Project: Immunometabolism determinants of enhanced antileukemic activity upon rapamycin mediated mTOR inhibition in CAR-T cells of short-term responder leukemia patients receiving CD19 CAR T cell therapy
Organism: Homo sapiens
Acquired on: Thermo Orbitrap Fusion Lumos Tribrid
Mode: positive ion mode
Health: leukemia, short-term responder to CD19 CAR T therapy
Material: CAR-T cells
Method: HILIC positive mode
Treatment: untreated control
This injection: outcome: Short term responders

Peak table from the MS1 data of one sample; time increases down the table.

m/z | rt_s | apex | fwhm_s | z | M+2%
372.1016 | 343 | 2.2e5 | 12 | - | -
283.1752 | 344 | 2.1e5 | 31 | - | -
124.9998 | 344 | 1.8e5 | 28 | - | -
184.0734 | 344 | 1.2e6 | 49 | - | -
730.5743 | 344 | 9.8e5 | 22 | 1 | -
728.5580 | 344 | 8.1e5 | 20 | - | -
734.6030 | 344 | 1.9e5 | 4 | - | -
651.5345 | 344 | 1.7e5 | 14 | - | -
526.4311 | 345 | 2.0e5 | 58 | - | -
127.0727 | 345 | 2.0e5 | 17 | - | -
142.1227 | 346 | 1.7e5 | 30 | - | -
100.0757 | 346 | 8.6e5 | 40 | - | -
128.1069 | 346 | 1.5e5 | 7 | - | -
137.1073 | 346 | 1.4e5 | 4 | - | -
121.9661 | 347 | 1.3e6 | 11 | - | -
81.0447 | 347 | 8.3e5 | 8 | - | -
764.6034 | 347 | 4.9e5 | 15 | - | -
104.9923 | 347 | 4.1e5 | 4 | - | -
235.9130 | 347 | 3.6e5 | 3 | - | -
735.6106 | 347 | 1.9e5 | 4 | - | -
123.0553 | 347 | 1.9e5 | 11 | - | -
468.3893 | 347 | 1.7e5 | 32 | - | -
103.9553 | 347 | 1.4e6 | 4 | - | -
185.9588 | 347 | 3.1e5 | 10 | - | -
162.0086 | 347 | 2.0e5 | 8 | - | -
200.2373 | 347 | 1.9e5 | 63 | - | -
203.2199 | 347 | 1.7e5 | 10 | - | -
750.5892 | 347 | 1.6e5 | 13 | - | -
147.9774 | 347 | 1.5e5 | 22 | - | -
267.2068 | 347 | 1.5e5 | 11 | - | -
210.1336 | 348 | 1.5e5 | 20 | - | -
120.0807 | 348 | 2.9e5 | 16 | - | -
730.5375 | 349 | 8.3e5 | 27 | - | -
749.5869 | 349 | 6.9e5 | 16 | - | -
81.3946 | 349 | 3.6e5 | 17 | - | -
554.1757 | 349 | 1.8e5 | 44 | - | -
152.0474 | 349 | 1.7e5 | 7 | - | -
790.5373 | 350 | 6.2e5 | 16 | - | -
628.5380 | 350 | 3.5e5 | 19 | - | -
224.1759 | 350 | 1.9e5 | 35 | - | -
81.5062 | 350 | 1.6e5 | 19 | - | -
727.5463 | 350 | 4.3e5 | 18 | - | -
653.5500 | 350 | 1.7e5 | 15 | - | -
794.5677 | 351 | 1.6e6 | 24 | - | -
625.5188 | 351 | 2.1e5 | 24 | - | -
180.1020 | 351 | 1.4e5 | 25 | - | -
562.5281 | 351 | 1.3e5 | 5 | - | -
748.5820 | 351 | 1.4e6 | 14 | - | -
796.5830 | 351 | 1.3e6 | 18 | - | -
791.5404 | 351 | 3.4e5 | 12 | - | -
85.3947 | 351 | 2.0e5 | 20 | - | -
123.1168 | 351 | 2.0e5 | 53 | - | -
424.3633 | 351 | 1.4e5 | 9 | - | -
81.0447 | 352 | 8.7e5 | 5 | - | -
134.0964 | 352 | 1.7e5 | 3 | - | -
115.0753 | 352 | 1.5e5 | 77 | - | -
187.9569 | 352 | 1.8e5 | 27 | - | -
256.1755 | 352 | 1.7e5 | 44 | - | -
220.1697 | 352 | 1.7e5 | 25 | - | -
154.1227 | 352 | 1.6e5 | 6 | - | -
452.3946 | 352 | 1.5e5 | 44 | - | -
496.4207 | 352 | 1.5e5 | 16 | - | -
627.5344 | 353 | 8.1e5 | 21 | - | -
85.3961 | 353 | 1.3e5 | 11 | - | -
111.0553 | 354 | 1.3e6 | 15 | - | -
198.1489 | 354 | 2.3e5 | 38 | - | -
121.1012 | 354 | 1.9e5 | 57 | - | -
118.0862 | 355 | 1.5e5 | 11 | - | -
212.1646 | 355 | 1.5e5 | 78 | - | -
179.1067 | 355 | 1.4e5 | 44 | - | -
797.5871 | 355 | 5.8e5 | 18 | - | -
364.2610 | 355 | 1.7e5 | 24 | - | -
610.1844 | 355 | 1.3e5 | 14 | - | -
703.5451 | 356 | 1.2e6 | 18 | - | -
81.6186 | 356 | 4.8e5 | 13 | - | -
112.0505 | 356 | 2.6e5 | 31 | - | -
203.1390 | 356 | 1.9e5 | 7 | - | -
222.1490 | 356 | 1.7e5 | 27 | - | -
181.0333 | 356 | 1.3e5 | 5 | - | -
795.5717 | 356 | 7.7e5 | 26 | - | -
707.5769 | 356 | 2.6e5 | 16 | - | -
81.6201 | 356 | 2.3e5 | 12 | - | -
81.7301 | 356 | 2.0e5 | 16 | - | -
258.2064 | 356 | 1.5e5 | 9 | - | -
103.1310 | 357 | 9.0e5 | 5 | - | -
101.1073 | 357 | 5.9e5 | 122 | - | -
372.1016 | 357 | 1.7e5 | 36 | - | -
218.1540 | 357 | 1.5e5 | 29 | - | -
81.7315 | 357 | 1.4e5 | 14 | - | -
792.6193 | 358 | 1.5e5 | 6 | - | -
706.5747 | 359 | 4.8e5 | 16 | - | -
107.0604 | 359 | 1.7e5 | 27 | - | -
103.1310 | 359 | 9.5e5 | 2 | - | -
100.0756 | 359 | 7.0e5 | 3 | - | -
700.5272 | 359 | 4.4e5 | 17 | - | -
339.2893 | 359 | 2.0e5 | 33 | - | -
212.1281 | 359 | 1.4e5 | 8 | - | -
111.0553 | 360 | 1.6e6 | 8 | 1 | -
156.1382 | 360 | 1.8e5 | 33 | - | -
755.5402 | 360 | 1.6e5 | 11 | - | -
178.1227 | 360 | 1.4e5 | 72 | - | -
253.1912 | 360 | 1.4e5 | 11 | - | -
764.5217 | 360 | 7.9e5 | 14 | 1 | -
561.5239 | 360 | 3.1e5 | 18 | 1 | -
704.5512 | 360 | 2.5e5 | 3 | - | -
290.1603 | 360 | 1.6e5 | 42 | - | -
704.5216 | 361 | 8.8e5 | 20 | - | -
81.0447 | 361 | 8.0e5 | 5 | - | -
722.5597 | 361 | 2.9e5 | 14 | - | -
330.2640 | 361 | 2.6e5 | 55 | - | -
732.5878 | 361 | 1.9e5 | 14 | - | -
394.3526 | 361 | 1.6e5 | 36 | - | -
157.1335 | 361 | 1.4e5 | 41 | - | -
816.7016 | 361 | 1.4e5 | 17 | - | -
721.5565 | 363 | 1.2e6 | 14 | - | -
111.0804 | 363 | 2.1e5 | 55 | - | -
337.1431 | 363 | 1.7e5 | 11 | - | -
169.0859 | 363 | 1.7e5 | 6 | - | -
106.0651 | 363 | 1.4e5 | 10 | - | -
373.0986 | 363 | 1.3e5 | 6 | - | -
75.0997 | 363 | 7.7e5 | 62 | - | -
90.0549 | 363 | 6.4e5 | 16 | - | -
668.4647 | 363 | 1.4e5 | 12 | - | -
178.2869 | 364 | 3.2e5 | 15 | - | -
773.5869 | 364 | 5.5e5 | 22 | - | -
705.5253 | 365 | 4.2e5 | 18 | - | -
754.5366 | 365 | 2.5e5 | 18 | - | -
336.2019 | 365 | 1.6e5 | 41 | - | -
629.5494 | 366 | 2.8e5 | 24 | - | -
688.5267 | 366 | 1.9e5 | 16 | 1 | -
248.0590 | 366 | 1.9e5 | 27 | - | -
128.1070 | 366 | 1.8e5 | 53 | - | -
103.1311 | 366 | 1.5e6 | 3 | - | -
599.5037 | 366 | 2.3e5 | 14 | - | -
675.5145 | 366 | 2.3e5 | 22 | - | -
424.3635 | 366 | 1.5e5 | 48 | - | -
297.0826 | 366 | 1.5e5 | 24 | - | -
244.1908 | 367 | 2.7e5 | 63 | - | -
628.1946 | 367 | 1.8e5 | 27 | - | -
194.1176 | 367 | 1.5e5 | 17 | - | -
99.0440 | 367 | 1.4e5 | 36 | - | -
108.0807 | 367 | 1.5e5 | 88 | - | -
740.5221 | 368 | 1.6e6 | 15 | 1 | -
81.0447 | 368 | 8.9e5 | 6 | - | -
78.5040 | 368 | 3.3e5 | 12 | - | -
196.1260 | 368 | 1.7e5 | 22 | - | -
356.0700 | 368 | 1.6e5 | 9 | - | -
101.0598 | 368 | 1.3e5 | 25 | - | -
274.1651 | 368 | 1.4e5 | 11 | - | -
272.1858 | 370 | 2.0e5 | 59 | - | -
631.5648 | 370 | 1.5e5 | 17 | - | -
772.5827 | 370 | 1.2e6 | 22 | - | -
78.5054 | 370 | 1.4e5 | 17 | - | -
103.1247 | 370 | 1.3e5 | 13 | - | -
771.5716 | 371 | 1.1e6 | 19 | - | -
709.5468 | 371 | 3.2e5 | 11 | - | -
678.5410 | 371 | 2.1e5 | 20 | - | -
75.0997 | 371 | 8.2e5 | 10 | - | -
100.0757 | 371 | 7.7e5 | 23 | - | -
674.5117 | 371 | 5.8e5 | 19 | - | -
676.5259 | 371 | 2.7e5 | 13 | - | -
199.1805 | 371 | 2.0e5 | 33 | - | -
79.0416 | 371 | 1.7e5 | 63 | - | -
630.5534 | 371 | 1.5e5 | 21 | - | -
556.4408 | 371 | 1.3e5 | 6 | - | -
90.0549 | 372 | 8.1e5 | 7 | - | -
264.1013 | 372 | 5.0e5 | 33 | - | -
665.4607 | 372 | 1.4e5 | 61 | - | -
81.0447 | 372 | 8.7e5 | 6 | - | -
102.1315 | 372 | 3.6e5 | 3 | - | -
230.1401 | 372 | 3.5e5 | 89 | - | -
144.9882 | 372 | 3.3e5 | 28 | - | -
118.0321 | 372 | 2.7e5 | 24 | - | -
531.4077 | 372 | 1.8e5 | 67 | - | -
72.0444 | 372 | 1.5e5 | 42 | - | -
402.3578 | 372 | 1.4e5 | 10 | - | -
247.0939 | 373 | 2.1e5 | 52 | - | -
165.1386 | 373 | 2.1e5 | 32 | - | -
238.1915 | 373 | 1.6e5 | 36 | - | -
728.5205 | 373 | 1.4e5 | 12 | - | -
121.9661 | 374 | 1.2e6 | 12 | - | -
177.1387 | 374 | 5.7e5 | 70 | - | -
144.9903 | 374 | 2.7e5 | 3 | - | -
233.9150 | 374 | 2.7e5 | 6 | - | -
212.1281 | 374 | 1.3e5 | 29 | - | -
352.3210 | 375 | 2.4e5 | 76 | - | -
272.1503 | 375 | 1.9e5 | 52 | - | -
90.0549 | 375 | 7.8e5 | 5 | - | -
103.1310 | 376 | 1.6e6 | 11 | - | -
280.1906 | 376 | 1.3e5 | 21 | - | -
121.9661 | 376 | 1.3e6 | 6 | - | -
692.5222 | 376 | 5.5e5 | 15 | 1 | -
664.5276 | 377 | 8.1e5 | 16 | - | -
220.1697 | 377 | 1.6e5 | 59 | - | -
81.0447 | 378 | 8.7e5 | 4 | - | -
118.0321 | 378 | 3.5e5 | 14 | - | -
270.1449 | 378 | 1.6e5 | 76 | - | -
137.0961 | 378 | 1.5e5 | 33 | - | -
141.0910 | 378 | 1.4e5 | 19 | - | -
356.0701 | 378 | 1.4e5 | 19 | - | -
